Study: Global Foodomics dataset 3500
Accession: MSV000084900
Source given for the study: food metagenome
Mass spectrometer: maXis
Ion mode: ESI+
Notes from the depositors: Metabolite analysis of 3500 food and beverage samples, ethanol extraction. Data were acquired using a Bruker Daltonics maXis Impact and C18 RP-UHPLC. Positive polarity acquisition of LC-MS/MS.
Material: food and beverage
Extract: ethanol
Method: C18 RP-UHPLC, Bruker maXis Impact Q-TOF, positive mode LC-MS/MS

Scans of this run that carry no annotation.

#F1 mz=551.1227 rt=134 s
135.0424 (9), 143.0035 (5), 145.0288 (7), 163.0383 (100), 164.0432 (7), 195.0855 (52), 196.0917 (7), 213.0010 (5), 249.0258 (4), 273.0293 (6), 374.0766 (4), 393.0500 (6), 411.0616 (11), 429.0719 (11), 549.2099 (6)

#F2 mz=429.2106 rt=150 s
115.0388 (5), 165.0933 (6), 194.0811 (6), 234.0696 (10), 427.1865 (15), 429.2103 (100)

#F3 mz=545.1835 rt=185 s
123.0801 (4), 127.0391 (7), 175.0766 (4), 191.1409 (4), 207.1408 (6), 234.1297 (5), 261.1239 (4), 286.1430 (8), 335.0980 (7), 335.1535 (5), 341.1195 (100), 342.1256 (23), 369.1521 (76), 370.1576 (12), 517.1548 (19), 518.1534 (4), 542.2682 (6), 543.1702 (6), 543.2405 (33), 545.1887 (14)

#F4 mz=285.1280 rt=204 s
105.0683 (5), 107.0518 (5), 133.0986 (5), 135.1088 (6), 147.0437 (17), 153.0156 (8), 167.0611 (6), 182.0837 (26), 193.0762 (25), 195.0872 (5), 201.0537 (16), 206.0839 (17), 207.0894 (15), 208.0989 (100), 209.1049 (14), 211.0865 (12), 221.1051 (19), 249.1015 (10), 267.1122 (88), 268.1150 (17), 283.1077 (5), 285.1282 (12)

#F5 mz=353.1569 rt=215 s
91.0526 (1), 120.0797 (1), 135.1162 (2), 136.1152 (1), 147.0427 (2), 151.1112 (3), 152.0677 (1), 153.1246 (1), 191.1028 (1), 194.0712 (1), 201.0385 (2), 203.0532 (2), 243.0932 (1), 353.1562 (100)

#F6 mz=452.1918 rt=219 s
84.0808 (11), 126.0905 (2), 127.0381 (3), 135.1156 (2), 144.1006 (14), 145.0497 (3), 147.0423 (4), 204.0995 (5), 252.1229 (2), 270.1332 (7), 287.0546 (100), 287.0859 (15), 288.0576 (32), 288.1422 (19), 289.0606 (7), 289.1418 (3), 292.1921 (3), 329.0647 (2), 449.1417 (8), 449.2042 (3), 450.1422 (3), 452.1903 (13)

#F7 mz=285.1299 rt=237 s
119.0858 (3), 121.0301 (3), 137.0606 (4), 143.0464 (4), 153.0183 (5), 169.0746 (2), 171.0427 (3), 171.0819 (2), 185.0715 (5), 186.0748 (2), 187.0745 (2), 198.0915 (8), 199.1007 (2), 201.0565 (6), 211.0833 (7), 213.0622 (2), 223.0854 (12), 224.0916 (3), 249.1030 (3), 267.1106 (14), 268.1137 (3), 285.1302 (100)

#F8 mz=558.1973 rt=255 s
97.0269 (10), 108.0411 (5), 109.0275 (18), 126.0534 (10), 127.0379 (9), 137.0585 (14), 147.0425 (100), 148.0462 (19), 151.0369 (10), 152.0707 (10), 165.0509 (8), 169.0492 (5), 170.0807 (20), 188.0931 (4), 212.0916 (21), 232.0949 (6), 257.1728 (11), 271.0612 (9), 312.1355 (4), 476.2001 (6), 556.2713 (7), 558.2042 (6)

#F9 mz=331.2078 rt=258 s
85.0270 (4), 99.0414 (3), 105.0680 (16), 123.1166 (4), 133.0670 (2), 133.1021 (5), 134.1008 (2), 136.0661 (4), 137.0634 (2), 145.0490 (3), 147.0796 (2), 194.0707 (2), 202.1117 (3), 251.0775 (3), 265.0953 (4), 283.1113 (3), 293.0903 (4), 311.1026 (3), 329.1935 (9), 331.2089 (100)

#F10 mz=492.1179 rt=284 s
97.0270 (2), 119.0495 (3), 127.0370 (1), 147.0429 (100), 148.0462 (10), 165.0527 (4), 257.0309 (1), 291.0874 (2), 309.0959 (14), 310.0990 (2), 331.0776 (8), 332.0807 (1)

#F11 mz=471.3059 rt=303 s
85.0660 (7), 123.1146 (38), 135.1153 (7), 145.0460 (13), 147.0448 (11), 161.0599 (6), 162.0741 (19), 184.1657 (6), 202.1076 (44), 216.1264 (7), 284.1823 (11), 302.1923 (9), 324.2169 (53), 325.2152 (9), 327.1992 (7), 331.1854 (27), 371.2181 (100), 372.2182 (24), 424.3043 (9), 469.1976 (6), 469.2804 (7), 471.3086 (92)

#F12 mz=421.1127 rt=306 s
95.0156 (3), 113.0226 (14), 114.0229 (2), 119.0468 (14), 120.0819 (2), 123.0545 (3), 124.0377 (4), 127.0347 (3), 147.0427 (100), 147.0798 (2), 147.1129 (4), 148.0470 (12), 183.0987 (2), 418.2566 (3), 419.2602 (6)

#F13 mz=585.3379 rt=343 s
102.0916 (2), 123.1158 (17), 124.1165 (2), 147.0487 (2), 159.0648 (9), 176.0897 (4), 184.0741 (2), 202.1077 (5), 203.1100 (2), 216.1222 (100), 217.1264 (11), 242.1398 (7), 298.2032 (2), 324.2162 (6), 325.2218 (2), 331.1896 (3), 371.2162 (18), 372.2185 (5), 538.3380 (3), 583.2863 (3), 583.3243 (4), 585.3392 (30)

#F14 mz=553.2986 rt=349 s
86.0946 (2), 104.1055 (7), 124.9995 (2), 133.1015 (2), 145.1020 (2), 146.9796 (4), 147.0424 (2), 184.0724 (81), 185.0733 (6), 256.0948 (2), 299.1165 (2), 312.1188 (4), 326.1364 (2), 331.1014 (3), 373.2289 (4), 423.2366 (8), 497.2305 (7), 499.2432 (16), 517.3077 (2), 518.3206 (3), 551.2826 (31), 553.2969 (100)

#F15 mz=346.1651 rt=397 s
135.0760 (5), 173.0579 (8), 191.1057 (17), 197.0960 (11), 203.1040 (6), 205.1239 (14), 215.1066 (40), 217.1214 (11), 225.1257 (29), 229.1219 (15), 233.0431 (24), 243.1375 (21), 245.1536 (6), 257.1878 (5), 267.1735 (42), 275.1255 (5), 285.1839 (100), 286.1862 (11), 289.1424 (7), 303.1932 (11), 313.1786 (7), 331.1885 (25)

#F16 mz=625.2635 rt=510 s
331.9542 (1), 393.9683 (2), 413.9767 (2), 415.9691 (2), 455.9873 (2), 475.9940 (2), 477.9894 (4), 540.0064 (10), 541.0048 (2), 558.0150 (4), 622.0281 (100), 623.0306 (22), 625.2654 (2)

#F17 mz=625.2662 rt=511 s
331.9525 (1), 351.9604 (1), 393.9715 (3), 413.9766 (2), 415.9719 (2), 455.9820 (2), 475.9922 (3), 477.9885 (5), 540.0050 (12), 541.0067 (2), 558.0181 (5), 622.0284 (100), 623.0318 (26), 625.2698 (1)

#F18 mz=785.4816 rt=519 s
86.0942 (1), 124.9968 (2), 146.9813 (1), 184.0726 (100), 185.0754 (6), 186.0764 (1), 307.2234 (1), 491.2624 (5), 492.2636 (1), 535.2853 (2), 603.5344 (1), 785.4820 (36)

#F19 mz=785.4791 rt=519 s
124.9969 (1), 184.0725 (100), 185.0765 (6), 491.2592 (3), 492.2699 (1), 535.2891 (2), 785.4830 (27)

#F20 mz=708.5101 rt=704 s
439.2045 (20), 440.2153 (5), 495.2653 (76), 496.2728 (25), 551.3281 (100), 552.3344 (44), 553.3352 (16), 607.3922 (94), 608.3963 (44), 609.3978 (13), 663.3461 (4), 663.4521 (92), 664.4591 (60), 665.4694 (11), 708.5157 (5)

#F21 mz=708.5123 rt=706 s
363.1792 (1), 383.1361 (1), 439.2003 (10), 440.2080 (4), 495.1703 (1), 495.2657 (75), 496.2699 (25), 497.2681 (4), 551.3286 (100), 552.2529 (2), 552.3320 (40), 553.3274 (6), 607.2610 (1), 607.3907 (96), 608.3946 (47), 609.3979 (8), 610.3951 (2), 663.4525 (96), 664.4589 (44), 665.4628 (9), 666.4644 (2), 708.5088 (3)

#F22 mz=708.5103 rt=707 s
383.1429 (1), 439.2022 (13), 440.2046 (3), 495.2648 (79), 496.2680 (25), 497.2713 (5), 551.3278 (100), 552.3295 (35), 553.3353 (9), 607.2513 (1), 607.3886 (90), 608.3943 (47), 609.3985 (8), 663.3015 (1), 663.4533 (85), 664.4576 (43), 665.4594 (9), 666.4642 (2), 708.5194 (2)
